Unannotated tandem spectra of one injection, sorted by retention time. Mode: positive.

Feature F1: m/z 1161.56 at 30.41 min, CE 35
MZ	Abundance [%]
390.32	12.2
454.07	30.6
519.43	17.6
632.36	15.4
643.17	11.2
697.95	32.5
712.22	17.5
729.14	20.1
747.36	20.8
811.15	24.3
827.49	14.3
841.13	26.7
859.43	11.7
876.47	23.2
922.89	17.6
940.44	41.1
958.51	16.1
975.39	11.8
1015.39	10.1
1025.37	11.3
1046.42	57.3
1104.91	16.1
1106.45	14.2
1115.18	18.4
1124.89	19.9
1138.86	16.5
1143.41	100.0
1144.45	27.6

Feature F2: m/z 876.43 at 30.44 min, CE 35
MZ	Abundance [%]
390.35	9.3
413.17	5.8
555.88	3.6
632.42	22.2
647.82	3.5
673.05	3.8
725.02	5.1
739.60	5.9
741.11	3.8
748.67	4.2
760.97	3.6
761.75	18.4
762.75	4.1
780.33	3.3
781.67	5.7
788.90	3.7
811.49	3.6
817.81	4.4
822.37	4.0
828.45	3.5
829.97	8.9
831.57	6.5
839.66	17.2
840.52	4.9
855.21	5.3
856.08	3.3
857.89	100.0
858.79	42.5

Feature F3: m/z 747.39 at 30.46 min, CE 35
MZ	Abundance [%]
426.96	7.6
519.34	5.1
526.19	6.9
603.14	4.9
610.90	7.4
612.00	4.7
632.63	46.6
633.59	5.6
651.15	5.5
652.80	5.1
653.74	7.0
661.54	5.6
683.14	11.4
684.38	7.8
686.77	5.3
687.71	8.6
689.03	5.4
690.19	5.2
700.92	15.4
703.33	11.0
710.21	5.9
710.82	33.3
711.62	9.4
716.79	5.7
725.35	5.7
727.10	17.4
728.94	100.0
730.03	27.7

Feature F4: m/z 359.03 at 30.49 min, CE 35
MZ	Abundance [%]
201.21	8.2
211.01	2.5
229.10	15.2
230.10	2.4
242.32	3.8
245.09	7.2
264.89	8.4
268.15	2.9
268.99	4.6
269.99	7.8
271.02	3.9
273.09	2.4
287.17	3.7
301.06	3.3
314.08	2.8
314.98	9.1
317.02	4.2
317.90	4.0
323.05	6.1
329.09	4.7
330.14	4.9
331.10	4.6
339.05	8.2
340.33	28.6
341.02	100.0
342.04	10.6
342.99	2.3
358.91	7.4

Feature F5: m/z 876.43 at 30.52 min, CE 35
MZ	Abundance [%]
390.14	5.9
396.25	5.1
413.14	4.3
526.39	5.4
632.48	24.0
637.24	3.6
712.15	5.3
732.53	3.8
739.59	5.7
761.73	29.3
762.57	9.3
781.67	4.7
796.62	4.7
801.50	4.5
810.61	3.7
812.08	11.0
817.04	4.6
829.63	6.1
831.82	4.7
832.70	9.2
833.85	4.3
839.81	26.0
840.81	4.2
842.60	5.0
843.93	6.3
855.75	15.3
857.47	41.7
858.52	100.0

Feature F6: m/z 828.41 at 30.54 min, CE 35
MZ	Abundance [%]
584.33	4.7
606.22	5.4
640.55	7.6
691.95	4.5
692.87	6.5
711.36	5.8
713.74	43.9
715.01	7.6
729.98	4.6
739.20	4.7
765.13	5.7
767.81	4.9
768.51	10.7
779.09	7.4
781.50	8.1
782.39	10.4
783.58	13.7
789.69	4.6
792.00	41.8
793.95	4.7
795.84	7.5
797.92	5.2
807.92	12.2
809.18	19.5
810.08	100.0
811.11	24.6
812.69	6.9
813.93	4.6

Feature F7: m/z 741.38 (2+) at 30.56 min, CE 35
MZ	Abundance [%]
532.04	6.1
584.50	7.3
605.01	15.5
625.91	9.4
626.93	44.7
645.07	11.5
646.82	7.6
648.05	6.8
652.92	6.1
653.84	5.7
656.50	6.5
669.03	12.9
677.93	7.1
679.03	9.4
680.76	6.5
681.87	9.6
685.71	8.0
694.91	11.8
695.73	5.8
696.87	6.9
697.97	5.7
704.87	28.7
710.93	11.6
720.98	12.4
722.27	26.2
722.93	100.0
723.92	37.8
850.61	5.5

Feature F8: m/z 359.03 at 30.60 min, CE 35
MZ	Abundance [%]
200.99	4.1
229.11	8.8
244.92	6.2
264.94	6.2
269.09	4.4
270.05	5.3
271.19	4.0
288.07	2.7
299.19	4.4
300.22	2.1
301.17	3.3
313.18	4.5
315.09	4.0
317.75	6.4
322.94	4.6
326.85	4.8
329.37	2.5
330.24	3.8
331.06	2.9
339.01	10.1
340.27	21.4
341.06	100.0
341.92	7.4
358.66	10.7

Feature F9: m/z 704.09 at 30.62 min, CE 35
MZ	Abundance [%]
493.27	10.8
495.19	23.7
527.25	5.7
542.59	7.0
543.20	34.1
567.76	9.1
568.90	8.1
587.26	5.5
589.72	23.5
595.04	5.0
606.04	5.3
607.91	6.6
609.55	8.0
610.97	5.5
633.19	5.4
643.05	9.6
643.84	5.4
644.92	8.9
658.04	16.3
659.31	5.2
660.00	5.0
665.85	5.2
667.26	11.0
667.98	13.9
683.39	5.8
684.13	5.0
685.78	100.0
687.06	15.2

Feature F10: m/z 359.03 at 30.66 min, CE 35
MZ	Abundance [%]
201.06	7.7
229.07	8.5
244.98	4.3
264.74	4.2
268.06	3.1
269.18	11.9
270.14	4.5
271.14	4.4
295.26	2.6
312.34	3.5
313.11	4.1
314.73	9.4
315.47	2.9
316.96	2.4
317.94	6.7
320.94	3.0
322.74	9.7
324.53	2.6
327.12	3.2
329.26	2.3
330.26	5.9
331.31	6.0
338.25	2.9
339.06	8.2
340.43	37.3
341.05	100.0
342.02	7.8
359.08	6.9

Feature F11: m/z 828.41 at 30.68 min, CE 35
MZ	Abundance [%]
414.54	7.9
584.40	11.6
616.88	11.1
640.55	7.9
658.44	10.1
691.87	9.4
693.57	16.8
696.04	9.5
703.30	7.4
711.89	7.6
712.61	8.0
713.82	45.3
714.76	17.5
734.82	10.2
740.33	15.0
741.30	11.5
765.67	14.6
766.58	8.2
768.25	15.2
781.77	19.8
782.67	16.2
789.96	10.6
791.75	39.0
792.58	25.2
808.07	11.4
809.69	100.0
810.32	68.4
810.99	42.2

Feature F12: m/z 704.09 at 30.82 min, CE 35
MZ	Abundance [%]
332.13	13.1
334.10	7.9
493.19	22.9
495.07	29.9
527.02	11.4
528.02	6.3
542.97	54.0
544.18	6.5
569.27	6.8
589.35	19.2
590.07	26.5
608.02	6.8
610.01	14.5
644.87	9.7
657.97	12.0
659.22	21.5
660.07	11.1
661.77	6.6
666.02	9.6
667.24	6.9
668.06	29.6
671.15	8.4
675.89	9.5
683.92	22.6
685.25	41.4
686.01	100.0
687.09	37.9
694.41	10.2

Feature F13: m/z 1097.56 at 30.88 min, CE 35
MZ	Abundance [%]
395.22	33.3
459.32	4.6
466.40	16.0
494.36	43.6
537.30	5.8
565.41	36.7
636.38	19.9
639.41	7.6
654.57	13.0
710.04	7.5
720.21	5.6
764.47	7.6
782.53	100.0
809.24	22.3
824.84	4.7
831.67	4.5
951.45	8.7
966.82	4.6
969.63	4.5
982.91	11.7
1022.91	5.1
1037.77	7.1
1050.29	5.5
1060.63	5.0
1061.89	12.9
1067.13	5.9
1078.83	13.9
1079.58	15.7

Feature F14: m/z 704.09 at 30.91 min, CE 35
MZ	Abundance [%]
334.01	6.8
493.25	36.3
495.09	29.6
527.23	19.7
543.07	47.6
544.13	7.1
567.63	8.3
568.81	12.8
589.32	8.0
590.04	26.0
597.22	6.3
609.85	15.1
610.86	6.6
612.88	7.9
616.07	6.4
640.27	6.2
642.96	9.8
645.07	18.5
657.75	14.9
659.26	5.6
660.09	12.4
665.92	9.7
667.94	33.2
683.76	12.9
685.45	100.0
686.26	56.2
687.21	34.2
694.71	12.4

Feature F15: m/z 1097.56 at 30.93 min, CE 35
MZ	Abundance [%]
324.35	10.1
395.25	46.2
459.39	14.8
466.31	10.5
494.32	30.3
537.35	7.6
547.43	4.7
565.33	32.9
608.58	4.4
618.31	7.0
636.42	13.5
654.34	9.4
685.22	10.3
710.47	6.7
764.59	4.6
782.61	100.0
808.93	7.7
853.53	4.8
879.49	5.8
880.43	7.4
928.89	4.3
982.81	13.2
1002.66	6.2
1011.38	4.3
1060.99	9.0
1075.50	4.1
1078.42	12.9
1079.33	12.1

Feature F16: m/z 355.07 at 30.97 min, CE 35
MZ	Abundance [%]
261.14	2.1
266.98	100.0
284.86	14.3
310.57	2.6
311.25	4.8
314.15	3.4
326.98	3.1
334.81	2.6
336.11	7.6
337.02	36.9
339.03	3.2
354.73	4.3

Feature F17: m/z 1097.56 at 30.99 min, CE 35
MZ	Abundance [%]
306.12	4.2
324.25	27.2
388.28	4.8
395.26	41.1
459.28	10.7
466.45	7.8
494.25	46.7
537.09	5.0
539.29	4.0
565.35	41.9
636.35	23.3
654.63	5.2
685.39	4.0
710.32	12.5
764.54	8.8
781.97	8.6
782.60	100.0
809.34	24.5
880.27	12.7
982.51	4.3
983.16	4.4
991.00	11.2
1009.87	3.9
1050.93	4.1
1052.95	4.6
1061.14	7.6
1079.32	24.9
1080.25	5.9

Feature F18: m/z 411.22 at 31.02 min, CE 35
MZ	Abundance [%]
183.13	24.6
201.13	10.3
211.09	68.4
243.15	3.8
264.24	18.5
297.06	4.0
314.24	8.5
316.97	10.2
323.23	3.8
338.78	4.4
340.19	14.8
349.22	3.8
352.09	3.9
353.11	4.2
365.07	7.5
366.25	3.4
366.98	9.5
368.07	5.8
368.92	4.2
369.75	6.4
374.95	8.9
379.00	3.5
381.49	4.1
383.13	24.7
391.00	11.5
392.31	22.6
392.98	100.0
393.91	22.0

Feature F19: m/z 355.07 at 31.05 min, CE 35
MZ	Abundance [%]
267.01	100.0
269.07	2.6
282.97	2.2
284.80	13.3
297.15	2.1
309.08	2.6
311.07	3.8
313.79	2.3
326.54	3.7
336.39	10.9
337.02	25.5
338.16	2.7
339.12	2.7
354.73	4.3

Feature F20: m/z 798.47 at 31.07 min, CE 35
MZ	Abundance [%]
340.18	17.1
388.17	17.4
411.15	61.1
459.50	15.7
482.30	28.6
510.22	37.8
536.33	12.0
553.23	29.9
581.45	53.1
624.35	14.8
652.50	31.4
661.64	11.9
663.10	12.4
670.21	12.3
684.11	71.1
701.71	12.4
703.86	13.0
725.31	14.3
734.23	11.9
738.69	16.7
751.80	23.4
752.94	20.6
754.15	15.7
761.97	48.0
778.05	35.9
779.42	43.5
780.16	100.0
781.09	35.8

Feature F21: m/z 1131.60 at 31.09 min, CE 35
MZ	Abundance [%]
411.36	20.3
492.08	10.8
510.68	16.7
563.58	17.2
579.02	23.8
581.51	16.0
726.09	13.2
744.35	17.2
796.83	27.0
798.40	30.6
799.49	10.8
843.19	16.7
844.62	12.2
869.47	100.0
870.08	14.1
896.39	16.4
914.64	10.0
985.51	27.7
1016.94	13.8
1057.97	13.3
1084.81	18.0
1086.63	20.1
1104.50	30.5
1105.14	10.8
1111.79	11.8
1112.66	17.3
1113.51	70.8
1114.76	13.3

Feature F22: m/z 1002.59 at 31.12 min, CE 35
MZ	Abundance [%]
484.12	3.3
498.38	3.2
583.90	4.7
628.35	4.0
654.33	3.1
665.32	4.0
683.23	8.8
697.21	4.6
701.37	6.1
729.36	6.9
749.17	3.9
764.36	16.9
765.30	4.3
767.36	5.1
778.41	7.2
782.38	32.4
783.30	6.2
796.38	23.0
800.48	36.2
814.38	21.4
877.43	35.6
878.50	4.6
885.45	5.7
895.47	77.7
896.62	5.6
913.44	100.0
966.37	8.3
984.39	28.8

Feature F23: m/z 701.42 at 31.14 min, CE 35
MZ	Abundance [%]
459.30	3.6
496.99	17.0
554.21	6.4
555.20	4.0
564.89	5.5
584.06	8.4
586.91	14.9
587.89	5.3
605.28	3.7
606.89	5.1
607.87	4.0
633.05	4.1
635.31	5.3
641.85	4.8
648.27	3.6
651.98	3.5
653.29	11.3
654.97	4.2
657.16	4.5
665.22	30.2
666.25	16.1
671.16	13.0
673.99	4.0
680.97	9.4
682.61	30.4
683.27	100.0
684.23	26.4
692.40	4.7

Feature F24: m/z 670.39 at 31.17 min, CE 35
MZ	Abundance [%]
340.36	3.9
350.18	3.7
442.40	6.5
453.30	5.9
454.54	3.7
455.24	14.0
465.24	32.7
466.33	9.0
469.48	4.5
470.37	13.2
513.32	37.4
523.67	5.3
524.38	15.2
540.38	5.3
541.36	86.5
552.27	5.6
554.30	100.0
555.43	28.4
570.35	77.6
571.36	21.9
625.55	6.9
633.72	4.3
634.38	5.6
635.49	6.5
642.46	83.2
651.59	23.2
652.41	54.0
653.41	37.0

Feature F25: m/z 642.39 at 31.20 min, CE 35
MZ	Abundance [%]
227.12	6.0
340.25	5.4
424.19	5.2
425.26	8.2
452.60	6.6
453.38	16.0
470.43	6.3
495.74	4.4
496.50	11.7
513.32	26.0
523.88	10.2
524.53	37.4
526.31	4.0
537.44	4.4
541.35	74.8
559.48	5.4
594.42	5.0
598.49	4.2
606.12	8.0
607.26	5.4
608.37	5.5
612.35	6.7
623.52	20.9
624.41	61.5
625.45	100.0
626.77	5.4
632.10	4.4
633.10	16.3

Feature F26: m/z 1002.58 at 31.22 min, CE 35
MZ	Abundance [%]
584.09	9.5
596.93	6.4
628.38	5.2
683.27	9.7
697.16	5.1
701.36	6.4
729.39	7.7
746.47	5.7
749.25	10.3
764.23	18.2
767.43	6.2
781.69	5.3
782.42	37.4
783.52	5.1
785.33	4.7
796.35	27.2
800.42	45.9
814.32	19.5
868.57	4.7
877.45	41.4
895.46	78.8
896.53	7.3
912.88	16.5
913.50	100.0
965.95	9.8
966.64	9.0
983.79	13.7
984.53	31.0

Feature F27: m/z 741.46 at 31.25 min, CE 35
MZ	Abundance [%]
366.21	2.3
425.36	2.2
479.39	3.3
507.09	3.8
524.44	2.9
541.39	3.6
578.50	4.2
595.46	2.7
626.97	6.1
628.37	2.8
642.42	5.7
653.49	7.6
668.21	2.4
670.47	100.0
679.37	2.2
681.70	2.5
687.04	2.0
693.06	5.6
694.92	2.3
696.37	6.4
704.98	7.0
706.27	2.5
707.45	3.4
711.47	2.6
721.09	2.6
722.77	23.2
723.92	33.4
724.58	36.6

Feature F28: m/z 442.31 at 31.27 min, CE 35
MZ	Abundance [%]
157.12	3.8
199.04	10.4
226.90	16.9
244.18	3.0
267.11	3.7
295.06	3.9
312.09	3.5
327.12	4.0
329.21	6.3
340.13	7.4
348.99	5.7
357.31	89.9
378.24	2.9
380.31	3.4
382.44	3.2
384.17	3.4
396.70	3.4
398.17	4.5
399.00	6.8
400.75	9.8
405.96	9.9
407.04	6.3
412.27	3.1
414.40	3.8
421.94	5.8
423.37	15.4
424.10	66.7
425.24	100.0

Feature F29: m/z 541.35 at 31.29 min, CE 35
MZ	Abundance [%]
412.26	2.5
413.28	4.2
427.07	9.1
442.32	4.2
446.96	5.4
453.31	3.7
454.42	6.8
467.72	4.2
469.44	8.1
470.33	9.0
480.77	2.8
481.76	3.6
482.83	3.9
494.95	5.0
496.23	8.5
497.16	8.0
498.17	4.6
500.34	3.0
503.16	3.5
505.04	12.0
505.99	3.1
511.27	3.1
513.44	100.0
521.10	6.6
522.30	11.6
523.12	61.4
524.27	24.2
532.08	3.8

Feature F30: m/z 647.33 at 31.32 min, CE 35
MZ	Abundance [%]
187.17	2.3
214.96	9.5
283.19	2.2
302.13	7.2
316.17	5.8
320.10	4.7
328.03	9.9
397.26	3.4
415.23	16.7
417.18	2.6
433.26	13.0
443.14	33.6
484.05	2.6
512.27	11.8
530.21	80.5
532.88	4.9
583.18	2.7
593.34	2.6
601.15	3.3
610.74	6.6
611.34	13.4
619.43	3.2
627.22	3.9
628.47	12.3
629.23	100.0
630.25	2.3
637.07	4.5
637.93	10.8

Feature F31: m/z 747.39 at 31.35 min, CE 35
MZ	Abundance [%]
229.14	9.6
303.25	15.8
352.09	7.9
358.26	11.6
390.25	53.4
397.10	16.4
418.16	8.5
427.09	45.6
445.20	11.8
498.28	11.7
516.19	8.9
519.30	25.2
525.66	14.3
526.44	29.8
544.10	11.8
583.22	12.5
632.55	100.0
699.25	16.4
700.64	15.3
709.01	10.8
710.78	20.9
711.54	12.7
712.24	8.6
727.13	16.6
728.39	22.3
729.07	94.7
729.68	48.0
730.42	56.7

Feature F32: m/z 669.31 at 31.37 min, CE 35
MZ	Abundance [%]
350.15	6.5
393.24	4.2
455.36	17.5
465.24	38.3
483.28	2.9
524.29	3.4
536.55	2.2
552.24	7.8
553.73	9.6
554.33	98.1
555.05	4.9
570.31	100.0
575.14	2.4
584.20	2.1
608.42	2.5
622.57	3.0
624.69	2.5
633.04	6.0
634.24	4.8
639.44	3.7
648.87	3.0
649.96	2.9
651.10	35.9
652.35	29.8
658.86	2.3

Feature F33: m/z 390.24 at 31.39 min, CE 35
MZ	Abundance [%]
129.02	27.1
130.07	5.0
141.13	3.0
147.02	9.4
159.08	5.5
169.00	6.9
186.07	46.5
187.14	12.1
203.54	5.4
204.16	100.0
296.91	3.5
303.11	7.6
319.15	3.6
325.21	2.7
336.73	5.5
337.35	21.6
344.06	2.5
346.09	6.1
347.06	4.8
348.91	6.8
354.16	11.0
355.19	8.5
360.27	4.0
362.18	2.2
369.86	4.7
371.40	23.3
372.07	40.8
372.96	27.0

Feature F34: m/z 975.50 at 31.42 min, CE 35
MZ	Abundance [%]
390.40	43.9
501.22	18.4
511.44	30.8
512.33	62.6
519.29	15.1
523.23	12.5
526.01	22.9
541.25	24.5
614.47	15.2
625.33	36.6
632.40	65.2
637.39	13.9
640.27	11.5
655.37	21.8
672.99	28.0
746.81	11.4
747.53	100.0
753.85	13.1
754.50	49.4
772.35	31.4
811.58	18.3
838.70	12.7
860.66	37.4
920.92	13.9
938.62	22.0
939.55	32.1
956.78	78.9
957.57	97.7

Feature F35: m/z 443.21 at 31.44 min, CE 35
MZ	Abundance [%]
187.15	33.7
199.09	3.0
215.09	47.2
227.08	7.1
283.21	3.7
310.21	13.4
327.41	2.9
328.14	16.9
329.12	9.1
340.19	3.4
348.95	8.4
355.47	5.7
356.41	10.5
357.21	30.3
358.22	8.1
370.99	3.0
372.18	4.4
397.07	5.4
399.08	6.5
401.81	3.5
406.76	8.4
407.40	3.4
408.26	6.0
415.16	7.2
423.16	5.0
424.42	23.4
425.25	100.0
426.41	13.1

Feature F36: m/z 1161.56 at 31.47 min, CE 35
MZ	Abundance [%]
355.11	20.1
390.14	22.3
454.17	28.1
519.28	9.7
582.90	22.0
599.24	19.1
632.34	56.4
643.36	19.5
696.23	12.0
698.09	71.7
712.30	16.8
747.49	29.5
754.30	13.5
772.30	25.6
811.38	32.3
840.78	18.8
841.52	29.8
859.23	34.0
922.38	15.1
940.37	36.0
958.32	12.8
975.58	14.0
997.52	11.5
1046.65	100.0
1125.54	27.1
1142.72	19.9
1143.63	87.2
1144.60	56.2

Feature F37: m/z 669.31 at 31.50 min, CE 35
MZ	Abundance [%]
349.94	2.6
368.25	2.2
455.35	13.9
465.22	33.2
483.35	2.7
524.41	3.7
532.82	3.1
552.29	6.8
554.35	100.0
555.23	3.0
570.25	79.5
575.03	3.9
608.62	3.3
622.42	2.1
623.14	3.0
632.46	3.1
633.17	3.2
634.28	3.7
639.29	2.3
648.83	3.3
650.20	6.3
650.92	27.5
651.53	14.3
652.30	24.1
658.93	2.1
659.94	3.5

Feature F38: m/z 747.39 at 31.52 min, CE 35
MZ	Abundance [%]
229.09	10.6
303.18	8.6
390.29	44.2
397.18	15.2
418.07	13.2
427.13	34.6
445.17	19.2
498.18	16.8
519.26	15.1
526.20	41.4
569.99	10.1
583.48	8.1
611.37	11.2
632.52	94.8
649.08	9.2
652.87	14.0
675.15	10.1
688.00	13.8
699.30	10.1
700.82	16.9
701.89	8.9
703.99	9.3
709.03	8.6
711.21	56.4
727.06	17.5
728.70	100.0
729.51	87.0
730.43	38.7

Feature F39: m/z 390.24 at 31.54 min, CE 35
MZ	Abundance [%]
129.09	22.0
130.04	3.6
147.19	8.1
159.11	6.8
169.01	7.0
186.06	35.4
187.14	10.8
204.18	100.0
261.89	3.9
275.23	4.1
291.34	3.5
295.99	5.5
303.23	5.1
311.12	3.2
319.09	4.0
337.19	14.7
345.12	3.7
346.11	7.4
347.05	5.0
348.93	12.2
354.11	11.3
355.06	7.5
360.29	4.9
361.13	3.6
369.99	4.9
371.35	22.1
372.07	61.8
373.04	29.4

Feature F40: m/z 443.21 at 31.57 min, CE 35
MZ	Abundance [%]
187.04	41.7
215.06	56.4
227.10	3.5
240.18	4.1
283.05	4.5
310.17	13.9
312.37	3.4
328.16	10.4
329.09	7.2
330.16	3.5
348.95	6.4
355.26	7.4
356.24	10.2
357.29	27.5
358.42	4.3
372.27	3.3
385.10	4.7
397.08	8.9
399.06	11.1
401.96	6.8
406.85	7.1
407.83	5.7
415.26	9.6
423.11	8.0
424.47	32.0
425.14	100.0
426.13	26.4
442.86	8.0

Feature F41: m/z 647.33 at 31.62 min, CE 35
MZ	Abundance [%]
215.07	7.9
302.17	4.0
316.12	3.7
320.08	5.2
328.00	9.3
397.30	3.2
414.60	2.7
415.22	13.0
417.10	2.5
433.27	10.7
436.02	3.1
443.11	31.4
496.17	2.7
512.11	8.9
529.63	3.5
530.25	63.0
532.91	9.1
552.93	4.1
587.69	3.4
600.89	6.9
603.00	3.7
611.11	29.2
616.89	2.8
626.87	5.0
628.47	15.0
629.24	100.0
630.19	3.4
637.61	5.2

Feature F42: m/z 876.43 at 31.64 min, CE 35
MZ	Abundance [%]
390.31	7.7
396.20	2.7
413.10	5.2
469.21	2.6
524.23	2.6
526.02	4.7
556.36	2.3
574.26	2.4
631.85	3.5
632.46	22.7
637.16	3.2
655.31	5.5
673.52	3.2
712.15	2.4
747.54	3.1
761.96	5.8
840.44	9.8
846.10	2.2
855.71	2.7
857.09	4.2
858.37	100.0

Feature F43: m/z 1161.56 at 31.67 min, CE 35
MZ	Abundance [%]
454.14	31.8
483.25	10.3
519.31	12.2
581.22	7.3
583.31	13.9
584.28	9.4
599.16	7.8
625.28	10.5
632.40	13.4
643.31	23.4
657.25	10.7
680.56	9.0
698.17	57.4
712.31	11.9
730.12	12.9
747.36	30.7
772.35	18.9
783.29	8.4
793.54	9.6
811.16	20.6
829.47	8.8
841.35	32.5
859.12	22.9
922.32	7.3
940.55	33.5
1046.39	100.0
1143.49	91.7
1144.52	55.1

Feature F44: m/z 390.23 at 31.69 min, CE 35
MZ	Abundance [%]
129.13	22.6
130.14	4.4
147.07	11.8
169.11	4.6
185.97	40.6
187.18	7.8
204.13	89.0
243.94	4.0
261.30	3.5
275.03	5.4
295.73	6.0
296.99	5.2
319.29	5.7
325.21	3.5
334.09	4.0
337.21	17.8
344.08	5.1
345.99	6.7
347.00	5.4
348.91	14.9
354.03	12.0
355.20	7.0
359.73	3.8
362.03	7.4
362.93	4.0
371.84	100.0
372.92	41.3
389.98	7.2

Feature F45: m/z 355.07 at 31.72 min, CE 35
MZ	Abundance [%]
260.96	2.5
266.98	100.0
284.95	13.7
310.98	3.5
313.95	3.3
318.89	2.6
327.03	3.1
334.94	2.8
336.09	3.3
336.92	39.8
338.01	3.5
338.99	4.8
354.90	4.0

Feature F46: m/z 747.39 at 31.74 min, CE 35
MZ	Abundance [%]
303.20	9.4
358.00	7.9
390.28	27.3
397.06	8.3
418.02	8.0
427.14	21.5
498.09	13.4
501.36	7.1
516.03	7.9
519.29	9.4
526.16	23.5
544.25	6.8
570.01	9.0
611.09	5.7
632.61	72.8
652.67	6.9
653.41	8.6
687.85	11.6
701.04	6.0
702.21	7.7
702.99	5.9
708.78	11.3
711.00	44.2
711.90	7.3
716.90	9.2
728.59	46.1
729.25	100.0
730.23	50.9

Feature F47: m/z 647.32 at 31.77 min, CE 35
MZ	Abundance [%]
215.11	5.8
302.21	6.1
316.15	2.5
320.04	3.7
328.00	7.5
397.18	2.7
415.26	10.2
433.14	10.1
443.14	28.5
511.36	4.2
512.26	7.3
530.31	60.2
532.50	3.7
533.18	6.2
552.70	2.6
553.79	3.0
583.56	2.7
587.85	3.3
601.13	8.1
603.02	2.9
611.14	27.4
627.02	6.1
628.53	19.3
629.21	100.0
630.16	8.6
632.05	3.4
637.74	5.5
638.77	2.8

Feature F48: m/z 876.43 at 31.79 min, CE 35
MZ	Abundance [%]
358.13	2.5
390.27	13.4
413.00	6.8
427.19	2.3
468.97	3.0
519.36	2.7
524.06	2.5
526.06	6.3
555.86	2.9
573.96	2.3
628.38	2.6
632.48	35.1
637.20	7.3
655.33	8.3
673.32	2.7
712.39	3.8
739.53	3.2
747.21	4.8
761.93	7.3
762.83	3.9
816.98	2.4
829.75	4.4
839.79	11.8
840.47	7.9
855.99	4.5
857.70	23.5
858.50	100.0
859.51	2.5

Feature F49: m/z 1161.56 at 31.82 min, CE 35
MZ	Abundance [%]
355.06	19.4
390.12	22.5
412.33	13.1
454.13	23.1
526.29	22.6
583.18	20.8
599.19	13.4
632.57	37.1
655.02	12.5
657.22	15.4
698.20	52.3
744.42	12.5
747.63	17.8
772.42	18.2
811.36	58.7
841.41	49.4
859.51	16.9
876.53	25.0
940.33	31.1
1028.62	12.1
1046.23	32.0
1046.86	52.6
1125.46	31.9
1126.49	14.4
1141.24	15.4
1142.33	15.1
1143.57	100.0
1144.55	64.1

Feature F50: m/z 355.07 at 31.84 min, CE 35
MZ	Abundance [%]
266.36	6.8
266.98	100.0
284.90	13.7
295.24	2.2
310.76	3.5
313.84	4.0
319.14	2.2
327.07	4.5
334.93	3.0
336.24	10.1
336.99	37.0
337.98	4.6
338.99	3.7
354.88	4.1

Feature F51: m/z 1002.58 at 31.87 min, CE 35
MZ	Abundance [%]
553.78	8.7
714.99	7.8
733.58	7.0
746.11	14.1
764.40	11.2
766.87	6.2
771.22	6.5
782.36	30.5
796.43	15.3
800.48	26.2
814.57	17.9
865.89	6.5
877.46	27.9
887.90	14.0
895.48	77.2
897.02	7.5
905.93	13.3
913.51	100.0
914.37	6.2
938.87	8.3
948.27	7.2
958.96	6.5
963.90	6.8
966.20	29.0
967.06	7.8
975.68	7.8
984.19	60.9
985.26	10.7

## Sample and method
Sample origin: Homo sapiens
Acquired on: Thermo LTQ XL
Preparation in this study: Sweat pooled, frozen, lyophilized; SDS-PAGE in 2 gels (175 ug peptides or 2 ug protein), slices excised, in-gel digested, reversed-phase nanoLC-MS/MS (Easy-Spray PepMap) on LTQ XL.
Fraction: gel slice 9
Treatment: exercise on treadmill
Method: gel loaded with 175ug_Peptide
Material: sweat
Sample: chromatography: Reversed phase; Easy-Spray PepMap 50µm x 150µm, 100Å, 2µm
Dataset: The in-gel proteomic characterization of exercise-induced sweat - (part III)
